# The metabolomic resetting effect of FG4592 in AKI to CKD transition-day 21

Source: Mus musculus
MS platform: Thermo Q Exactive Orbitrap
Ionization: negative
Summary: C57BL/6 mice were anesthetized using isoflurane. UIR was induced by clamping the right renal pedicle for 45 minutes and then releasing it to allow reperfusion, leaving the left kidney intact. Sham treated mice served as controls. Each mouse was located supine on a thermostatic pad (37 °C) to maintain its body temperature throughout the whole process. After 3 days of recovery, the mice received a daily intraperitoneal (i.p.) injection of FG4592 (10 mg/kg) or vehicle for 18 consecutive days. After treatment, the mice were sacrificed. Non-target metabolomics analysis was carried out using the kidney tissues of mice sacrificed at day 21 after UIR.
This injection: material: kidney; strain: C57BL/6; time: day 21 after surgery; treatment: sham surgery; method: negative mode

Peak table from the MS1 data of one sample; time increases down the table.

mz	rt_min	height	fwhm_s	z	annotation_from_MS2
452.924	1.50	1.5e6	5	-
620.847	1.50	1.4e6	5	-
636.821	1.50	1.3e6	4	-
143.034	1.50	1.2e6	5	-
116.045	1.50	1.1e6	4	-
604.873	1.50	1.0e6	5	-
652.795	1.50	8.3e5	4	-
206.103	1.50	7.7e5	4	-	C8H16NO5-
128.958	1.53	1.5e7	8	1
264.935	1.53	1.1e7	7	1
348.896	1.53	6.7e6	7	1
416.884	1.53	5.0e6	7	-
162.076	1.53	4.8e6	8	1	C6H12NO4-
280.909	1.53	4.7e6	5	-
196.946	1.53	4.7e6	7	-
151.060	1.53	4.0e6	5	-
500.846	1.53	2.5e6	7	-
432.858	1.53	2.5e6	5	-
364.870	1.53	2.2e6	5	-
197.066	1.53	1.9e6	5	-
367.106	1.53	1.3e6	4	-
209.066	1.53	1.1e6	7	-	C7H13O7-
516.819	1.53	1.1e6	5	-
212.920	1.53	1.0e6	5	-
296.883	1.53	8.7e5	5	-
584.807	1.53	8.3e5	5	-
418.882	1.53	6.9e5	7	-
434.856	1.53	6.8e5	5	-
207.050	1.53	6.8e5	10	-	C7H11O7-
337.095	1.55	7.7e5	7	-
139.983	1.57	7.7e6	6	-
241.092	1.57	4.8e6	7	1
195.050	1.57	4.3e6	7	1
198.049	1.57	4.1e6	4	-
222.049	1.57	4.0e6	4	1
149.044	1.57	3.1e6	7	1
130.061	1.57	2.9e6	4	-	C4H8N3O2-
167.020	1.57	2.7e6	6	-	Uric acid, C5H4N4O3 [M-H]-
88.039	1.57	1.9e6	7	-
257.066	1.57	1.7e6	7	-
266.089	1.57	1.5e6	8	1	C9H16NO8-
131.034	1.57	1.1e6	11	-
309.080	1.57	7.8e5	7	-
116.034	1.57	7.6e5	9	-
238.023	1.57	7.2e5	4	-
141.979	1.57	7.2e5	6	-
154.061	1.60	3.3e7	6	1
173.103	1.60	1.6e7	9	1	C6H13N4O2-
114.055	1.60	3.7e6	5	-
131.081	1.60	3.1e6	13	1	C5H11N2O2-
157.036	1.60	2.3e6	6	-	Allantoin, C4H6N4O3 [M-H]-
160.060	1.60	1.3e6	8	1
166.017	1.60	9.9e5	6	-
264.109	1.60	7.5e5	9	-
220.082	1.60	7.5e5	10	-
130.050	1.62	4.3e6	5	1
375.153	1.62	2.0e6	6	-
351.141	1.62	1.2e6	5	-
225.099	1.62	6.9e5	6	-
310.115	1.62	6.9e5	6	-
256.059	1.65	2.2e6	6	-
307.085	1.65	1.6e6	12	1
203.103	1.65	1.4e6	5	-	C8H15N2O4-
258.057	1.65	7.6e5	6	-
148.006	1.68	3.4e6	6	-
145.049	1.70	9.6e6	6	1
89.023	1.70	7.6e6	12	-
173.092	1.70	5.2e6	5	1
174.076	1.70	1.8e6	6	-
188.092	1.70	7.5e5	6	-
125.016	1.73	1.5e7	5	1	C5H5N2S-
194.103	1.73	7.6e6	9	1	C7H16NO5-
228.081	1.73	6.6e6	5	1
168.077	1.73	3.0e6	6	-
178.017	1.73	1.2e6	6	-	C5H8NO4S-
169.007	1.73	9.7e5	5	-
98.005	1.73	7.8e5	5	-
257.126	1.75	7.5e5	5	-	C10H17N4O4-
346.056	1.78	3.6e6	6	1	C10H13N5O7P-
112.039	1.78	2.7e6	6	-
139.050	1.78	1.7e6	6	-
193.035	1.78	7.8e5	6	1
116.070	1.80	1.0e7	6	1
239.115	1.80	6.9e6	4	1
247.130	1.80	2.9e6	5	-
196.108	1.80	2.8e6	6	-	C9H14N3O2-
187.108	1.80	2.4e6	6	-
184.061	1.80	1.7e6	6	-	C8H10NO4-
190.071	1.80	1.7e6	6	-	C7H12NO5-
142.997	1.80	1.7e6	6	-
173.008	1.80	1.5e6	6	1
137.034	1.80	1.1e6	6	-
160.060	1.80	1.1e6	6	-
242.115	1.80	9.2e5	4	-	C10H16N3O4-
226.996	1.80	7.6e5	8	1
93.044	1.80	6.8e5	4	-
132.011	1.83	4.8e6	6	-
89.023	1.85	6.5e6	15	-
165.039	1.88	2.7e6	31	1
227.115	1.88	6.9e5	6	1
